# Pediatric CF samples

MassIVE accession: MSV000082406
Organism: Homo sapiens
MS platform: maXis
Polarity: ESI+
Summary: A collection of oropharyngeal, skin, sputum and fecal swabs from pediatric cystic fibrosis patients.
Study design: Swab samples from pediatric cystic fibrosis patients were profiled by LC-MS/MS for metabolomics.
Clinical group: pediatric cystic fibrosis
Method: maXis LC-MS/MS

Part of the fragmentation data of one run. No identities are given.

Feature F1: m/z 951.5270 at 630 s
weak: 97.048; 525.366; 538.156; 947.522; 947.731; 949.865
medium: 87.039; 505.345; 754.431; 780.501; 948.709; 949.565; 949.670
very strong: 951.533

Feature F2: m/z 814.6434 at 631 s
medium: 151.068; 243.205; 278.250; 284.258; 362.158; 510.453; 557.430; 635.577; 811.699
strong: 652.580; 653.587; 811.609
very strong: 634.572; 814.635

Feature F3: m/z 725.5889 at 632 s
weak: 97.062; 217.189; 239.152; 293.219; 415.264; 706.627; 721.553; 722.646
medium: 199.164; 283.263; 284.270; 722.547; 723.562
very strong: 725.587

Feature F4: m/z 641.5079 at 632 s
medium: 135.109; 147.115; 153.052; 195.096; 293.214; 339.292; 340.291; 638.483; 638.534; 639.501
strong: 325.197; 337.105; 639.453
very strong: 641.505

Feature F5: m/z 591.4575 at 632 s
medium: 185.149; 199.175; 221.186; 264.267; 284.260; 308.189; 317.172; 319.180; 337.269; 389.240; 505.334
strong: 589.449; 591.452
very strong: 307.185

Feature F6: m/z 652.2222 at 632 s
weak: 161.124; 163.152; 339.111; 649.481
medium: 338.106
very strong: 337.102

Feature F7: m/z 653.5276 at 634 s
weak: 183.101; 227.135; 361.227; 401.229; 650.514
medium: 338.105; 339.110; 651.514
strong: 653.525
very strong: 337.101

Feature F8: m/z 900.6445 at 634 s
medium: 898.685
strong: 115.072; 117.085; 157.121; 186.118; 233.176; 244.158; 273.182; 302.204; 561.415; 679.452; 897.671
very strong: 175.129; 900.644

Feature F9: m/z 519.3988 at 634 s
weak: 151.121; 159.108; 161.086; 192.110; 207.096; 217.110; 236.133; 364.359; 407.235; 412.311
medium: 233.112; 517.378
strong: 519.398
very strong: 235.127

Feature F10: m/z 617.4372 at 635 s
medium: 118.964; 151.067; 159.115; 269.243; 283.265; 303.181; 317.171; 333.162; 337.275; 345.196; 614.447; 615.425
strong: 615.489
very strong: 617.436

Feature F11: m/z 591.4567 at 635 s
weak: 105.065; 183.063; 305.174; 588.425; 589.405
medium: 199.167; 277.209; 308.186; 319.186; 320.195; 588.547; 589.437
strong: 591.459
very strong: 307.187

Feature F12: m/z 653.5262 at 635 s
weak: 317.203; 339.106; 361.230; 374.231; 401.230; 651.465
medium: 337.276; 338.106; 651.511
strong: 653.525
very strong: 337.102

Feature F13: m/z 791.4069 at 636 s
medium: 177.111; 223.123; 307.187; 310.283; 311.290; 453.126; 509.414; 787.553; 788.568; 788.619; 789.550; 789.614
very strong: 309.278; 791.406

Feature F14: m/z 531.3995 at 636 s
medium: 185.147; 197.078; 205.116; 227.197; 243.132; 249.141; 250.145; 251.116; 261.147; 325.196; 417.345; 418.296; 531.399
very strong: 233.111

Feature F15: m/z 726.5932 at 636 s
weak: 221.197; 279.155; 284.265; 698.488
medium: 149.092; 215.170; 409.262; 706.629; 708.622; 723.563; 724.499; 724.578
strong: 199.164
very strong: 726.592

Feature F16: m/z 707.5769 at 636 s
medium: 135.112; 267.160; 283.258; 309.276; 310.278; 312.299; 366.138; 642.519; 643.515; 705.514
strong: 311.292; 707.582
very strong: 365.132; 641.508

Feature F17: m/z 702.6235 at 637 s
medium: 239.152; 283.270; 307.257; 310.282; 312.306; 353.303; 365.137; 366.145; 387.244; 417.228; 699.490; 700.487
strong: 311.288
very strong: 309.278

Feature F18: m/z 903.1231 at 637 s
medium: 117.087; 157.117; 175.128; 186.122; 244.163; 273.185; 447.293; 621.418; 899.676
strong: 302.205; 900.143; 901.146
very strong: 900.650; 903.120

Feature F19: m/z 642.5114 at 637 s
medium: 177.087; 265.180; 293.213; 325.203; 337.278; 387.251; 389.226; 638.539; 639.465; 639.542; 640.460
strong: 326.205; 640.574
very strong: 642.507

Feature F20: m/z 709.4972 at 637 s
weak: 429.250; 505.345; 641.586; 706.457
medium: 90.975; 312.290; 643.515; 707.481; 709.492
strong: 366.138; 642.514
very strong: 365.134; 641.513; 707.574

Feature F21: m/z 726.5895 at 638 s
weak: 163.111
medium: 99.035; 117.087; 121.096; 145.095; 199.142; 199.164; 283.259; 297.206; 723.507; 723.581; 724.566; 724.652
very strong: 726.588

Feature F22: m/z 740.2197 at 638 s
medium: 176.133; 309.278; 621.412
strong: 157.116; 233.172; 291.211; 349.256; 447.295; 563.369; 679.449; 737.503; 737.572
very strong: 117.086; 175.128

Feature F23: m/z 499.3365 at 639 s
weak: 119.083; 125.094; 153.086; 163.070; 165.065; 218.182; 299.277; 301.141; 453.377; 496.404; 497.377
medium: 151.068; 261.104
very strong: 499.334

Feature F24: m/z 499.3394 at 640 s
weak: 109.091; 121.059; 203.138; 297.281; 497.345
medium: 93.062; 135.114; 153.090; 159.049; 161.089; 243.139; 378.305; 497.410
very strong: 499.338

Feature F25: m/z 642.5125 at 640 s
medium: 293.218; 321.324; 325.189; 337.104; 337.241; 339.283; 359.180; 359.212; 361.197; 383.218; 640.575
strong: 233.076; 639.549
very strong: 642.512

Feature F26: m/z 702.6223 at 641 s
medium: 124.084; 177.104; 310.280; 365.131; 415.215; 417.220; 545.411; 642.517; 699.506; 699.551; 700.525; 702.623
strong: 311.290
very strong: 309.276

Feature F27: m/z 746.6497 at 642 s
medium: 311.287; 447.296; 448.301; 467.301; 496.327; 525.338; 554.370; 737.511; 743.506; 743.565; 744.849; 746.649
strong: 310.280
very strong: 309.274

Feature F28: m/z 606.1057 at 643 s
medium: 186.116; 365.129; 409.268; 602.516; 604.453
strong: 175.130; 233.173; 317.167; 389.243; 447.289; 505.335; 563.377; 602.447
very strong: 603.450

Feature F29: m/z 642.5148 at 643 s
medium: 123.112; 183.099; 329.199; 333.149; 333.287; 337.270; 359.217; 361.192; 639.479; 640.575; 640.945
strong: 337.098; 639.545
very strong: 642.513

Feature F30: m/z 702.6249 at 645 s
weak: 263.123; 419.243; 544.404; 641.528; 642.502
medium: 124.083; 310.278; 311.292; 365.130; 417.229; 699.477; 699.541; 700.474
very strong: 309.276

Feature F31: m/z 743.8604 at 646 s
strong: 157.121; 175.127; 233.172; 447.291; 505.336; 545.509; 563.519; 621.419; 725.581
very strong: 262.249; 309.275; 544.508; 562.522; 724.570

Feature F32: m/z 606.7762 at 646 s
strong: 117.085; 175.131; 186.120; 233.172; 291.217; 318.175; 387.233; 448.290; 467.308; 603.450
very strong: 389.244; 447.293; 505.332; 563.376

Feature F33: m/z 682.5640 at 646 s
weak: 99.072; 367.139
medium: 199.167; 261.111; 399.210; 401.226; 615.494; 616.492; 680.526
strong: 337.103; 338.104; 366.135
very strong: 365.132; 682.568

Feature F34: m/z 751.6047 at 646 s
medium: 135.000; 175.117; 195.132; 309.275; 310.276; 311.294; 411.351; 615.488; 748.531; 748.594; 749.523; 749.565; 749.628
very strong: 751.601

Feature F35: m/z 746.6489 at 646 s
medium: 310.282; 311.287; 347.175; 409.267; 447.299; 505.336; 545.502; 737.503; 743.555; 744.853; 746.646
strong: 262.249; 263.252
very strong: 309.276

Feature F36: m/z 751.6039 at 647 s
weak: 134.120
medium: 113.093; 183.204; 228.206; 283.273; 309.282; 310.280; 311.292; 312.295; 615.490; 748.537; 748.571; 749.537
very strong: 751.603

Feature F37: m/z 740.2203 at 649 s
strong: 157.119; 159.130; 215.142; 505.338; 563.376; 674.510
very strong: 117.087; 175.128; 233.167; 244.159; 291.214; 544.507; 562.514; 724.574

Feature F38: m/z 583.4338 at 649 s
medium: 84.072; 135.117; 177.123; 191.141; 247.252; 265.253; 277.177; 282.284; 300.164; 301.169; 303.189; 581.467
strong: 583.430
very strong: 299.158

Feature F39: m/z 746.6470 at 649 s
medium: 117.089; 262.248; 263.251; 310.277; 380.250; 389.244; 438.279; 525.349; 583.898; 737.500; 744.560; 746.655
strong: 744.836
very strong: 309.276

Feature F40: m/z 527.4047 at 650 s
weak: 99.075; 106.063; 134.104; 151.104; 204.144; 245.139; 268.282; 273.138; 286.244
medium: 244.135; 525.345; 525.405
strong: 527.406
very strong: 243.132

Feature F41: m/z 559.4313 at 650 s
weak: 301.177; 303.196; 557.420
medium: 261.141; 276.163; 559.434
very strong: 275.159

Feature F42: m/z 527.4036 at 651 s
weak: 100.044; 123.115; 243.097; 313.289; 525.407; 525.448; 525.534
medium: 167.097; 244.133; 245.139; 271.157; 525.357
very strong: 243.132; 527.404

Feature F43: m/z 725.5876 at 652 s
weak: 115.108; 147.116; 151.113; 249.148; 279.082; 285.263; 313.219; 359.221; 657.477; 722.512
medium: 283.257; 284.264
strong: 723.572
very strong: 725.583

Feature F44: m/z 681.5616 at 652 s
weak: 283.253; 284.263; 399.211; 401.228; 615.495; 643.430
medium: 338.104; 367.139; 679.547
strong: 337.101; 366.136; 681.561
very strong: 365.133

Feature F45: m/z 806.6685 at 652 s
medium: 184.071; 289.249; 309.280; 324.256; 489.385; 547.401; 641.511; 803.219; 804.543; 806.662
strong: 283.261; 308.263; 323.253
very strong: 307.260

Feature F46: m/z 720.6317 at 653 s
weak: 117.086; 177.107; 271.250; 306.247; 521.392; 538.519; 717.490
medium: 284.262; 307.258; 308.265; 720.624
very strong: 283.261

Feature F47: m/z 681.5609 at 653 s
weak: 183.099; 283.261; 284.268; 367.138; 399.212; 401.225; 678.514; 679.471
medium: 338.105; 366.138; 679.548
strong: 337.103; 681.560
very strong: 365.134

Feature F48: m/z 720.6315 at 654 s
weak: 89.055; 175.128; 285.268; 293.222; 323.252; 717.534; 718.612; 720.636
medium: 284.263; 308.267; 309.275; 717.495
strong: 307.262
very strong: 283.260

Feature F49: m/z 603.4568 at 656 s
weak: 307.189; 321.241; 366.145
medium: 297.273; 318.175; 320.185; 365.131; 412.370; 413.364; 601.440; 601.514; 603.455
very strong: 317.170; 319.185

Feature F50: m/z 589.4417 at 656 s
weak: 135.116; 189.160; 217.125; 245.166; 319.189; 333.195; 347.167
medium: 283.263; 306.172; 307.184; 586.466; 587.419
strong: 589.442
very strong: 305.169

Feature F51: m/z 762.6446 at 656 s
medium: 133.080; 183.213; 184.066; 284.262; 308.263; 309.275; 323.254; 337.105; 445.231; 445.361; 759.544; 760.574
very strong: 283.261; 307.260

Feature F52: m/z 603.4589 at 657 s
weak: 306.276; 319.259; 323.243
medium: 297.272; 318.173; 321.242; 365.134; 412.367; 601.445; 601.512
strong: 320.190; 603.464
very strong: 317.169; 319.184

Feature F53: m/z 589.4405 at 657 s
weak: 165.078; 273.088; 276.157; 319.179; 586.449; 587.499
medium: 199.165; 277.143; 303.188; 306.172; 587.422; 587.549
strong: 589.438
very strong: 305.171

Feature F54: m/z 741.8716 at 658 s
strong: 115.071; 157.118; 186.122; 381.234; 447.296; 544.504; 621.420; 679.457; 724.572
very strong: 117.087; 175.131; 233.174; 269.099; 562.519

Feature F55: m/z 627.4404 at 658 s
strong: 117.088; 157.118; 175.128; 261.179; 389.248; 409.268; 506.339; 563.377
very strong: 186.121; 233.168; 447.293; 505.330; 621.406; 625.475

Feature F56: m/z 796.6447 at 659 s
weak: 365.121; 563.379
medium: 117.089; 175.126; 228.205; 233.170; 271.220; 283.259; 291.212; 337.102; 438.282; 505.341
strong: 796.638
very strong: 227.197

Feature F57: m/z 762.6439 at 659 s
medium: 133.077; 184.065; 185.070; 284.263; 323.252; 324.261; 337.104; 445.231; 625.463; 759.514; 759.576
strong: 308.264
very strong: 283.261; 307.261

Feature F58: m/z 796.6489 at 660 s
weak: 175.132; 389.256; 679.456
medium: 87.039; 133.085; 228.199; 233.172; 283.259; 311.293; 447.297; 563.376; 737.498; 796.647
very strong: 227.197

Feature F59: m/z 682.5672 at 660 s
weak: 135.113; 383.237; 399.202; 401.230; 527.413; 615.498
medium: 338.107; 367.140; 680.549
strong: 337.103; 366.137; 679.547; 682.568
very strong: 365.135

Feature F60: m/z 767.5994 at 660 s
medium: 117.086; 127.107; 260.233; 283.262; 284.266; 309.277; 323.294; 337.103; 484.277; 485.286; 764.675
strong: 764.559; 765.572
very strong: 767.600

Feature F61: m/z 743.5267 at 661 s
strong: 157.119; 269.099; 291.211; 447.293; 621.410; 741.560
very strong: 117.087; 175.130; 186.119; 233.172; 309.277; 563.381; 679.458; 737.499

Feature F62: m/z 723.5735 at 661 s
weak: 115.109; 133.082; 207.105; 307.263; 655.483; 720.507
medium: 151.110; 175.138; 262.248; 284.263; 308.266; 721.559
very strong: 283.259; 723.566

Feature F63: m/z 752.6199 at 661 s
weak: 229.192; 277.176; 283.262; 447.289; 749.497; 750.548
medium: 228.202; 311.298; 312.292; 748.523; 749.542; 749.577
strong: 752.609
very strong: 227.198

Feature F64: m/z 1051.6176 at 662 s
weak: 189.121; 307.210; 331.232; 453.030; 454.023; 471.041; 583.162; 695.292; 696.308; 826.419
medium: 509.081; 639.232; 1049.619
very strong: 1051.615

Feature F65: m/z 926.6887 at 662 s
strong: 215.143; 244.164; 273.184; 302.203; 349.255; 563.373; 737.501
very strong: 117.088; 157.119; 175.129; 186.121; 233.171; 291.214; 926.690

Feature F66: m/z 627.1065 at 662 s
strong: 157.118; 233.172; 371.246; 380.243; 438.282; 506.339; 563.377; 625.482
very strong: 117.088; 175.129; 389.248; 447.291; 505.335; 621.412

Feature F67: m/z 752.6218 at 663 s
weak: 153.087; 177.110; 359.265; 555.388; 615.495; 748.571; 749.609; 750.568; 750.770
medium: 228.199; 311.291; 749.525; 752.616
very strong: 227.198

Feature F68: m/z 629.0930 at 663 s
medium: 175.130; 215.143; 389.248; 467.307; 505.332; 622.413
strong: 117.088; 233.175; 563.376; 621.416; 627.455
very strong: 283.261; 447.293; 629.094

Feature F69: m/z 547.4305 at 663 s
weak: 223.124; 545.354
medium: 81.067; 221.108; 228.198; 233.107; 233.127; 236.129; 261.144; 262.247; 337.103; 545.418; 547.437
very strong: 235.127

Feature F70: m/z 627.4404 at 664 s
strong: 157.119; 233.172; 244.162; 291.215; 307.257; 448.298; 625.491
very strong: 117.086; 175.129; 389.249; 447.293; 505.332; 563.372; 621.415

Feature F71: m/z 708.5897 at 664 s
weak: 89.055; 133.100; 311.294; 645.429; 706.573
medium: 228.202; 367.137; 641.514; 642.512; 705.535
strong: 227.197; 366.136; 708.585
very strong: 365.135

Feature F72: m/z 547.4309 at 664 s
medium: 146.068; 223.135; 233.110; 261.147; 262.143; 280.104; 284.262; 337.099; 418.329; 545.376; 545.462; 547.433
strong: 236.129
very strong: 235.127

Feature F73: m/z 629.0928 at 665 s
medium: 117.088; 175.130; 186.120; 233.172; 307.261; 506.334; 564.376
strong: 389.246; 447.291; 505.332; 563.373; 621.415
very strong: 283.261; 629.092

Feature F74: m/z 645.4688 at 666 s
medium: 135.114; 149.129; 161.090; 233.070; 283.262; 303.189; 333.166; 487.372; 506.335; 642.588; 643.448; 643.484; 643.600
very strong: 645.463

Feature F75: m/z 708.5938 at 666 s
weak: 105.067; 223.138; 229.207; 523.441; 706.507
medium: 228.198; 311.289; 641.513; 642.524; 705.528
strong: 366.137; 708.583
very strong: 227.198; 365.134

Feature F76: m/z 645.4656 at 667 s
medium: 79.051; 145.103; 277.173; 283.255; 319.186; 333.164; 363.245; 365.134; 387.248; 388.264; 642.510; 642.596
strong: 643.484
very strong: 645.461

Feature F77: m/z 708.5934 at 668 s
weak: 125.094; 207.133; 247.201; 311.289; 312.293; 705.553; 706.531
medium: 228.202; 367.140; 641.511; 642.518
strong: 366.138
very strong: 227.197; 365.133

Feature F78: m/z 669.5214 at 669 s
medium: 149.128; 228.198; 247.244; 325.197; 385.242; 387.248; 389.226; 665.569; 666.568; 667.516; 667.581
strong: 323.251; 365.134
very strong: 669.524

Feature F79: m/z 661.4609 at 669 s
medium: 225.072; 375.206; 403.247; 404.243; 549.348; 593.452; 601.450; 658.492
strong: 227.196; 310.279; 311.290; 659.473
very strong: 309.275; 661.464

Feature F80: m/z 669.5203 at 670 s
medium: 139.078; 181.083; 319.187; 323.255; 325.200; 365.140; 383.204; 385.234; 401.227; 666.499; 667.485; 667.536; 667.575
very strong: 669.515

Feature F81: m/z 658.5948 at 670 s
medium: 133.058; 179.065; 197.075; 207.061; 226.077; 312.298; 345.199; 601.438; 655.491; 656.482
strong: 310.274; 311.290
very strong: 225.071; 309.276

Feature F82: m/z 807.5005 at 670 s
weak: 307.260; 309.274; 381.261; 493.459
medium: 338.103; 495.383
strong: 337.102; 494.385
very strong: 493.384

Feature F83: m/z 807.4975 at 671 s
weak: 309.275; 381.256
medium: 338.104; 495.396
strong: 337.102; 494.387
very strong: 493.383

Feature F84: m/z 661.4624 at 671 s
medium: 226.078; 310.281; 403.244; 489.307; 549.337; 601.435; 658.503; 659.516
strong: 225.069; 227.197; 311.291; 659.464
very strong: 309.276; 661.462

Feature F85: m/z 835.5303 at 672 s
weak: 243.092; 364.166; 495.388; 831.583; 833.673
medium: 366.138
strong: 494.388
very strong: 365.134; 493.384

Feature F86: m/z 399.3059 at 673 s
medium: 100.107; 184.885; 203.182; 215.099; 233.158; 380.322; 397.334
very strong: 399.306

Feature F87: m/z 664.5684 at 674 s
weak: 189.159; 217.156; 255.229; 311.291; 325.194; 337.102; 383.215; 595.440
medium: 228.206; 365.133; 661.455; 662.485
strong: 664.560
very strong: 227.197

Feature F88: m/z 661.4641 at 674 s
medium: 225.077; 235.128; 249.105; 307.256; 312.293; 375.247; 377.186
strong: 310.279; 311.291; 658.500; 661.465
very strong: 227.197; 309.276; 659.469

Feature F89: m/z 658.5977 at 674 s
medium: 207.062; 226.082; 227.093; 310.278; 312.295; 319.187; 403.246; 546.364; 549.354; 591.439; 655.501
strong: 225.072; 311.290
very strong: 309.276

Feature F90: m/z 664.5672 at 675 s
weak: 95.082; 229.208; 311.286; 343.220; 365.130; 383.214; 601.450; 661.529; 662.461; 662.537
medium: 228.199; 312.297; 661.462
very strong: 227.196

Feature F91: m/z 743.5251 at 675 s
strong: 117.088; 186.118; 291.215; 389.250; 525.352; 621.416; 679.455; 737.501; 741.547; 743.533
very strong: 175.128; 233.171; 309.276; 447.292
